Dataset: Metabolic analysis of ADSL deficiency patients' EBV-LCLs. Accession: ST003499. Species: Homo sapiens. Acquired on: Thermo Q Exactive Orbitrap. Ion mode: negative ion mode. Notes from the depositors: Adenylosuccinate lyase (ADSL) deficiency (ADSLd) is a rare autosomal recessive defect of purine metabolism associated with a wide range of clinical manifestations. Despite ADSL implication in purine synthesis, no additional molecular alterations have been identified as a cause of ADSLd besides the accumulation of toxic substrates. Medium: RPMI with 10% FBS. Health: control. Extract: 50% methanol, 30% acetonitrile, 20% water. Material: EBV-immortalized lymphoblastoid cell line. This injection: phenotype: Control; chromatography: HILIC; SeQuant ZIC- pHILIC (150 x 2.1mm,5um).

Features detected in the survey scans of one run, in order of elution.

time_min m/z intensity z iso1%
1.41 326.307 1.3e5 - -
1.41 130.931 1.1e5 - -
1.41 313.239 1.1e5 - -
1.41 305.249 1.0e5 - -
1.41 808.568 8.8e4 - -
1.41 257.240 7.9e4 - -
1.41 831.596 7.7e4 1 84
1.41 197.155 7.6e4 - -
1.41 311.150 6.8e4 - -
1.41 91.177 6.8e4 - -
1.41 341.270 6.7e4 - -
1.43 239.060 6.6e5 - -
1.43 253.145 4.9e5 1 16
1.43 311.187 3.4e5 - -
1.43 806.557 3.4e5 - -
1.43 193.100 2.7e5 - -
1.43 413.198 2.5e5 - -
1.43 735.532 1.5e5 - -
1.43 172.142 1.3e5 - -
1.43 761.549 1.3e5 - -
1.43 762.546 1.2e5 - -
1.43 287.223 8.5e4 - -
1.43 619.290 7.6e4 - -
1.43 108.022 6.7e4 - -
1.45 163.062 3.3e5 - -
1.45 205.160 3.0e5 - -
1.45 211.134 2.8e5 - -
1.45 125.900 2.7e5 - -
1.45 498.290 2.4e5 1 33
1.45 458.240 1.7e5 - -
1.45 239.129 1.7e5 - -
1.45 303.233 1.6e5 - -
1.45 431.220 1.5e5 - -
1.45 393.229 1.2e5 - -
1.45 492.347 1.1e5 - -
1.45 616.472 9.9e4 - -
1.45 240.059 8.6e4 - -
1.45 137.036 7.3e4 - -
1.45 179.056 6.6e4 - -
1.47 766.536 7.0e5 - -
1.47 199.134 1.6e5 - -
1.47 279.124 1.5e5 - -
1.47 329.234 1.3e5 - -
1.47 135.066 1.3e5 - -
1.47 213.150 1.1e5 - -
1.47 365.164 7.7e4 - -
1.47 355.177 6.7e4 - -
1.49 480.310 4.1e5 1 24
1.49 584.358 3.0e5 1 31
1.49 464.315 2.7e5 - -
1.49 273.135 1.8e5 - -
1.49 155.108 1.6e5 - -
1.49 169.123 7.0e4 - -
1.49 271.155 5.9e4 - -
1.51 582.342 2.7e5 - -
1.51 478.294 1.6e5 - -
1.51 448.307 1.6e5 - -
1.51 462.300 1.3e5 - -
1.51 482.255 1.2e5 2 84
1.51 166.040 1.2e5 - -
1.51 211.098 1.2e5 - -
1.51 339.182 1.0e5 - -
1.51 494.326 7.9e4 - -
1.53 556.326 4.4e5 1 32
1.53 221.118 3.8e5 - -
1.53 307.112 3.3e5 - -
1.53 436.284 2.5e5 - -
1.53 185.118 1.5e5 - -
1.53 452.279 1.1e5 - -
1.53 299.198 1.1e5 - -
1.53 369.313 8.6e4 - -
1.53 167.038 8.5e4 - -
1.55 153.092 1.3e5 - -
1.55 258.171 9.8e4 - -
1.55 329.161 9.1e4 - -
1.55 317.161 8.5e4 - -
1.55 193.087 7.4e4 - -
1.57 229.108 1.7e5 - -
1.57 213.113 8.8e4 - -
1.59 341.281 2.4e5 - -
1.59 228.160 2.4e5 - -
1.59 197.082 1.4e5 - -
1.59 151.076 9.9e4 - -
1.59 93.018 7.3e4 - -
1.59 331.177 7.0e4 - -
1.59 861.609 6.0e4 - -
1.61 154.087 2.4e5 - -
1.61 241.108 2.1e5 - -
1.61 199.098 1.9e5 - -
1.61 269.103 1.7e5 - -
1.61 187.007 1.7e5 - -
1.61 260.129 1.2e5 - -
1.61 315.182 1.1e5 - -
1.61 167.071 1.1e5 - -
1.61 181.087 9.5e4 - -
1.61 225.113 9.0e4 - -
1.64 201.077 6.6e5 - -
1.64 215.093 5.9e5 - -
1.64 236.093 3.9e5 - -
1.64 213.077 3.0e5 - -
1.64 220.065 2.8e5 - -
1.64 227.093 2.6e5 - -
1.64 155.071 2.6e5 - -
1.64 243.087 2.5e5 - -
1.64 257.103 2.5e5 - -
1.64 259.119 2.4e5 - -
1.64 271.119 2.2e5 - -
1.64 233.103 2.2e5 - -
1.64 227.129 2.1e5 - -
1.64 203.093 2.0e5 - -
1.64 273.098 1.9e5 - -
1.64 287.114 1.9e5 - -
1.64 285.135 1.8e5 - -
1.64 255.088 1.8e5 - -
1.64 182.046 1.7e5 - -
1.64 217.108 1.7e5 - -
1.64 223.109 1.7e5 - -
1.64 301.130 1.6e5 - -
1.64 283.155 1.5e5 - -
1.64 299.114 1.5e5 - -
1.64 187.098 1.5e5 - -
1.64 183.066 1.4e5 - -
1.64 257.140 1.4e5 - -
1.64 241.072 1.4e5 - -
1.64 259.082 1.4e5 - -
1.64 313.130 1.4e5 - -
1.64 315.145 1.4e5 - -
1.64 173.082 1.3e5 - -
1.64 283.119 1.3e5 - -
1.64 211.061 1.3e5 - -
1.64 255.124 1.3e5 - -
1.64 267.124 1.3e5 - -
1.64 297.135 1.3e5 - -
1.64 183.103 1.2e5 - -
1.64 299.150 1.2e5 - -
1.64 172.098 1.2e5 - -
1.64 285.098 1.1e5 - -
1.64 253.108 1.1e5 - -
1.64 301.166 1.1e5 - -
1.64 224.093 1.1e5 - -
1.64 131.071 1.1e5 - -
1.64 289.129 1.0e5 - -
1.64 201.113 1.0e5 - -
1.64 239.093 1.0e5 - -
1.64 341.161 9.6e4 - -
1.64 275.114 9.5e4 - -
1.64 245.140 9.5e4 - -
1.64 317.124 9.3e4 - -
1.64 169.051 8.8e4 - -
1.64 345.156 8.7e4 - -
1.64 287.150 8.6e4 - -
1.64 139.076 8.0e4 - -
1.64 137.061 7.7e4 - -
1.64 315.109 7.6e4 - -
1.64 155.035 7.1e4 - -
1.64 295.119 6.9e4 - -
1.64 328.156 5.6e4 - -
1.64 154.051 5.5e4 - -
1.66 178.051 5.7e5 - -
1.66 188.093 5.3e5 - -
1.66 245.103 5.0e5 - -
1.66 186.114 4.7e5 - -
1.66 156.067 4.5e5 - -
1.66 231.087 3.7e5 - -
1.66 187.061 3.3e5 - -
1.66 170.082 3.2e5 - -
1.66 199.061 3.1e5 - -
1.66 229.072 2.5e5 - -
1.66 242.104 2.1e5 - -
1.66 158.082 2.0e5 - -
1.66 247.119 1.9e5 - -
1.66 226.109 1.9e5 - -
1.66 296.114 1.8e5 - -
1.66 207.087 1.8e5 - -
1.66 189.077 1.8e5 - -
1.66 217.072 1.7e5 - -
1.66 311.114 1.6e5 - -
1.66 185.046 1.6e5 - -
1.66 225.077 1.3e5 - -
1.66 240.124 1.2e5 - -
1.66 240.088 1.1e5 - -
1.66 199.007 1.1e5 - -
1.66 219.088 1.1e5 - -
1.66 215.129 9.6e4 - -
1.66 186.077 9.5e4 - -
1.66 245.067 9.3e4 - -
1.66 183.077 9.2e4 - -
1.66 181.062 8.7e4 - -
1.66 125.061 8.6e4 - -
1.66 159.030 8.1e4 - -
1.66 271.083 8.0e4 - -
1.66 217.119 7.9e4 - -
1.66 234.098 7.7e4 - -
1.66 277.108 7.5e4 - -
1.66 297.098 6.9e4 - -
1.68 143.916 4.8e5 - -
1.68 147.030 3.8e5 - -
1.68 244.119 3.2e5 - -
1.68 164.035 2.6e5 - -
1.68 247.082 2.5e5 - -
1.68 310.130 2.1e5 - -
1.68 215.056 1.8e5 - -
1.68 141.056 1.1e5 - -
1.68 205.072 8.9e4 - -
1.70 165.019 6.0e5 - -
1.70 140.072 4.9e5 - -
1.70 184.061 3.1e5 - -
1.70 329.125 8.5e4 - -
1.70 120.046 7.7e4 - -
1.70 189.040 6.6e4 - -
1.70 147.066 6.5e4 - -
1.70 144.916 5.9e4 - -
1.72 90.971 5.0e5 - -
1.72 193.072 2.9e5 - -
1.72 123.056 1.3e5 - -
1.72 119.035 1.2e5 - -
1.72 191.083 1.1e5 - -
1.72 118.051 1.1e5 - -
1.72 172.061 7.8e4 - -
1.72 282.098 6.9e4 - -
1.72 84.991 6.8e4 - -
1.74 175.061 2.6e5 - -
1.74 437.215 1.2e5 - -
1.74 146.082 8.4e4 - -
1.74 353.050 7.2e4 - -
1.76 281.099 1.6e5 - -
1.76 127.897 1.5e5 - -
1.76 134.865 1.3e5 - -
1.76 220.083 8.0e4 - -
1.76 125.024 7.2e4 - -
1.76 111.009 6.1e4 - -
1.76 134.961 5.4e4 - -
1.78 125.900 3.2e5 - -
1.78 156.943 1.0e5 - -
1.78 171.848 9.3e4 - -
1.78 174.077 8.5e4 - -
1.80 161.046 2.1e5 - -
1.80 196.867 8.2e4 - -
1.80 205.832 6.7e4 - -
1.80 203.834 6.7e4 - -
1.80 97.041 6.6e4 - -
1.80 88.004 5.5e4 - -
1.80 203.002 5.5e4 - -
1.80 212.835 5.4e4 - -
1.80 94.984 5.1e4 - -
1.82 99.926 1.6e5 - -
1.82 137.036 1.3e5 - -
1.84 179.056 1.0e5 - -
1.84 194.869 9.0e4 - -
1.87 180.813 1.0e5 - -
1.87 136.863 6.6e4 - -
1.87 214.833 6.4e4 - -
1.89 313.079 6.6e4 - -
1.91 190.072 1.2e5 - -
1.91 102.020 5.8e4 - -
1.91 115.051 5.3e4 - -
1.93 89.024 7.1e5 - -
1.93 77.013 3.3e5 - -
1.93 251.148 6.4e4 - -
1.95 82.030 7.1e4 - -
1.97 116.035 8.4e4 - -
1.97 172.991 7.4e4 - -
1.99 73.030 5.2e5 - -
1.99 480.310 7.2e4 - -
1.99 83.036 6.7e4 - -
1.99 464.315 5.6e4 - -
1.99 229.108 5.0e4 - -
2.01 98.949 1.2e5 - -
2.01 211.061 5.7e4 - -
2.01 267.124 5.5e4 - -
2.01 141.924 5.3e4 - -
2.03 77.013 6.4e5 - -
2.03 89.043 5.9e4 - -
2.05 188.986 9.3e4 - -
2.05 225.113 7.2e4 - -
2.05 140.035 6.8e4 - -
2.05 223.109 5.2e4 - -
2.07 142.917 1.7e5 - -
2.07 104.987 8.5e4 - -
2.07 105.038 7.6e4 - -
2.07 76.988 7.3e4 - -
2.07 267.233 6.6e4 - -
2.07 223.098 6.0e4 - -
2.10 307.264 6.5e4 - -
2.12 328.156 8.9e4 - -
2.14 75.003 4.5e5 - -
2.14 151.076 6.8e4 - -
2.14 299.150 6.5e4 - -
2.16 75.016 3.5e5 - -
2.16 76.970 2.8e5 - -
2.16 93.019 1.1e5 - -
2.16 180.067 1.0e5 - -
2.16 342.135 7.0e4 - -
2.16 219.143 6.4e4 - -
2.16 233.103 5.9e4 - -
2.18 125.900 2.7e5 - -
2.18 305.176 9.2e4 - -
2.18 236.093 7.6e4 - -
2.18 170.090 7.3e4 - -
2.18 207.012 5.8e4 - -
2.18 268.740 5.1e4 - -
2.20 202.109 2.8e5 - -
2.20 245.103 1.6e5 - -
2.20 219.167 1.2e5 - -
2.20 386.183 1.2e5 - -
2.20 139.023 8.8e4 - -
2.20 116.960 8.7e4 - -
2.20 795.560 8.4e4 - -
2.20 325.156 7.8e4 - -
2.20 166.040 7.5e4 - -
2.20 203.092 5.7e4 - -
2.22 171.012 2.8e5 - -
2.22 114.936 2.3e5 - -
2.22 219.164 1.4e5 - -
2.22 219.187 1.4e5 - -
2.22 140.978 1.1e5 - -
2.22 219.207 8.4e4 - -
2.22 163.113 8.3e4 - -
2.24 75.016 2.3e5 - -
2.24 330.172 9.7e4 - -
2.26 108.996 6.8e5 - -
2.26 74.991 2.7e5 - -
2.26 196.867 2.3e5 - -
2.26 127.897 1.4e5 - -
2.26 217.083 1.0e5 - -
2.26 165.056 8.5e4 - -
2.26 219.161 6.9e4 - -
2.26 176.976 5.6e4 - -
2.28 103.999 6.6e5 - -
2.28 105.936 5.5e5 - -
2.28 192.067 3.7e5 - -
2.28 125.900 3.2e5 - -
2.28 107.934 2.9e5 - -
2.28 353.049 1.8e5 - -
2.28 205.832 1.7e5 - -
2.28 203.834 1.4e5 - -
2.28 183.066 9.3e4 - -
2.28 207.830 9.0e4 - -
2.28 164.900 6.3e4 - -
2.28 249.782 5.6e4 - -
2.28 217.108 5.5e4 - -
2.30 98.025 4.2e5 - -
2.30 178.051 2.5e5 - -
2.30 219.107 2.4e5 - -
2.30 176.039 2.2e5 - -
2.30 281.099 1.3e5 - -
2.30 158.082 1.1e5 - -
2.30 186.114 9.7e4 - -
2.30 149.001 9.5e4 - -
2.30 204.913 7.7e4 - -
2.30 305.249 7.1e4 - -
2.30 209.082 7.0e4 - -
2.30 162.903 7.0e4 - -
2.30 244.171 6.7e4 - -
2.32 194.906 5.6e5 - -
2.32 228.932 5.0e5 - -
2.32 122.968 2.4e5 - -
2.32 294.904 2.1e5 - -
2.32 173.957 1.7e5 - -
2.32 206.950 1.5e5 - -
2.32 312.915 9.6e4 - -
2.34 108.996 6.7e5 - -
2.34 188.939 2.8e5 - -
2.34 115.001 1.8e5 - -
2.34 180.813 1.2e5 - -
2.34 271.228 6.9e4 - -
2.34 749.534 5.6e4 - -
2.37 334.897 2.3e5 - -
2.37 400.868 1.5e5 - -
2.37 71.011 1.2e5 - -
2.37 195.906 1.1e5 - -
2.37 186.974 8.9e4 - -
2.37 117.929 8.5e4 - -
2.37 137.024 7.4e4 - -
2.37 377.983 6.3e4 - -
2.37 136.040 5.8e4 - -
2.39 166.957 2.7e5 - -
2.39 232.925 1.3e5 - -
2.39 109.041 1.1e5 - -
2.39 82.030 7.6e4 - -
2.39 312.011 7.4e4 - -
2.39 98.949 7.1e4 - -
2.39 244.906 6.8e4 - -
2.39 108.046 6.7e4 - -
2.41 213.186 1.2e5 - -
2.41 109.030 1.1e5 - -
2.41 268.740 8.0e4 - -
2.41 190.016 7.8e4 - -
2.41 295.228 7.0e4 - -
2.41 307.265 6.1e4 - -
2.41 221.013 6.0e4 - -
2.43 219.167 1.3e5 - -
2.43 262.145 1.3e5 - -
2.43 268.925 8.8e4 - -
2.43 290.030 6.2e4 - -
2.45 75.017 1.5e5 - -
2.45 75.017 1.4e5 - -
2.45 819.561 5.9e4 - -
2.45 215.838 5.9e4 - -
2.47 93.009 3.2e5 - -
